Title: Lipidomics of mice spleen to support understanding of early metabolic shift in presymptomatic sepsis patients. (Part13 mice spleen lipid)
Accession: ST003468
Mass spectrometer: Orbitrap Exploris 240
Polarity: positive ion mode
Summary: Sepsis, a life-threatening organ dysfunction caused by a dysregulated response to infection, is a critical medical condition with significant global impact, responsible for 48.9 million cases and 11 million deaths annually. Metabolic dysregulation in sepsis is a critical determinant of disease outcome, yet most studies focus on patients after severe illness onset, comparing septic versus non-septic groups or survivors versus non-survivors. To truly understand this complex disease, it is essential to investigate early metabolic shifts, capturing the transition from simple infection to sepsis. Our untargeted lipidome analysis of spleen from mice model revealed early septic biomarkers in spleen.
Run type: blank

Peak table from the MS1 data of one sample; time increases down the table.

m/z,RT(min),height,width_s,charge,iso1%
432.227,2.19,4.0e5,3,-,-
706.989,2.19,3.4e5,3,1,69
1036.775,2.19,2.9e5,3,-,-
350.256,2.19,2.5e5,4,-,-
891.104,2.19,2.4e5,4,2,135
914.133,2.19,2.3e5,3,-,-
239.237,2.19,2.1e5,5,-,-
1043.788,2.19,1.7e5,3,-,-
342.337,2.19,1.6e5,5,-,-
433.210,2.19,1.6e5,3,-,-
447.099,2.20,1.0e6,5,1,48
797.476,2.20,7.9e5,6,1,40
706.507,2.20,7.6e5,6,-,-
371.240,2.20,6.3e5,6,1,21
798.426,2.20,5.9e5,6,1,62
669.548,2.20,4.4e5,5,-,-
601.440,2.20,2.7e5,4,1,47
420.308,2.20,2.0e5,4,-,-
391.342,2.20,1.7e5,5,-,-
819.458,2.20,1.7e5,6,-,-
804.489,2.20,1.7e5,47,-,-
444.253,2.20,1.6e5,4,-,-
704.585,2.21,6.1e5,6,1,41
499.189,2.21,4.8e5,7,1,26
736.453,2.21,4.0e5,6,-,-
709.541,2.21,3.7e5,6,-,-
515.161,2.21,2.5e5,7,-,-
875.472,2.21,2.3e5,5,1,77
373.082,2.21,2.0e5,9,-,-
587.413,2.21,1.9e5,3,-,-
654.332,2.21,1.8e5,8,1,44
430.089,2.21,1.7e5,3,-,-
241.074,2.21,1.7e5,3,-,-
483.226,2.22,6.9e5,8,1,29
533.280,2.22,4.0e5,5,1,41
468.390,2.22,2.0e5,46,-,-
545.194,2.22,1.9e5,6,-,-
556.442,2.22,1.8e5,16,-,-
567.177,2.22,1.7e5,9,-,-
475.193,2.22,1.4e5,7,-,-
614.143,2.23,1.1e6,5,1,60
597.115,2.23,7.0e5,5,-,-
598.116,2.23,4.4e5,4,1,57
401.247,2.23,3.5e5,8,-,-
437.219,2.23,2.1e5,8,-,-
727.600,2.23,2.0e5,3,-,-
612.469,2.23,2.0e5,4,-,-
791.454,2.23,1.9e5,7,-,-
696.526,2.23,1.7e5,3,-,-
362.303,2.23,1.5e5,4,-,-
408.308,2.25,2.1e6,4,1,22
540.124,2.25,2.0e6,7,1,48
714.605,2.25,1.8e6,3,1,42
582.458,2.25,1.8e6,5,1,29
742.636,2.25,1.7e6,4,1,46
448.185,2.25,1.5e6,4,1,35
505.087,2.25,7.5e5,5,1,50
250.178,2.25,5.9e5,5,-,-
728.624,2.25,5.7e5,3,1,36
375.094,2.25,5.6e5,5,-,-
211.169,2.25,5.4e5,3,-,-
424.283,2.25,5.1e5,4,1,28
713.610,2.25,5.0e5,3,-,-
226.180,2.25,4.1e5,4,-,-
431.159,2.25,3.9e5,3,1,31
236.168,2.25,3.3e5,8,-,-
221.175,2.25,3.3e5,3,-,-
266.173,2.25,3.3e5,3,-,-
209.153,2.25,3.2e5,4,-,-
227.212,2.25,2.8e5,3,-,-
579.427,2.25,2.1e5,6,2,81
690.499,2.25,1.4e5,3,-,-
431.384,2.26,2.2e6,4,1,30
459.416,2.26,1.9e6,4,1,25
476.217,2.26,1.4e6,4,1,35
445.400,2.26,1.2e6,3,1,25
741.640,2.26,4.3e5,4,-,-
557.414,2.26,2.7e5,4,2,85
244.191,2.26,2.7e5,4,-,-
210.185,2.26,2.6e5,3,-,-
347.316,2.26,2.4e5,5,-,-
702.214,2.26,2.3e5,32,-,-
467.199,2.26,2.1e5,9,-,-
469.115,2.26,1.6e5,3,-,-
364.342,2.26,1.4e5,6,-,-
484.417,2.27,2.2e5,3,-,-
304.300,2.27,2.0e5,46,-,-
778.673,2.27,2.0e5,4,-,-
545.079,2.27,2.0e5,5,-,-
690.141,2.28,1.6e6,4,1,61
568.442,2.28,3.3e5,3,1,33
732.188,2.28,2.2e5,3,1,51
595.137,2.28,1.6e5,3,-,-
523.097,2.29,1.5e6,7,1,48
568.155,2.29,8.5e5,5,1,58
718.172,2.29,6.9e5,3,1,58
542.122,2.29,6.2e5,7,1,37
538.431,2.30,1.8e6,4,1,29
561.053,2.30,2.4e5,5,1,41
652.500,2.30,2.3e5,4,1,34
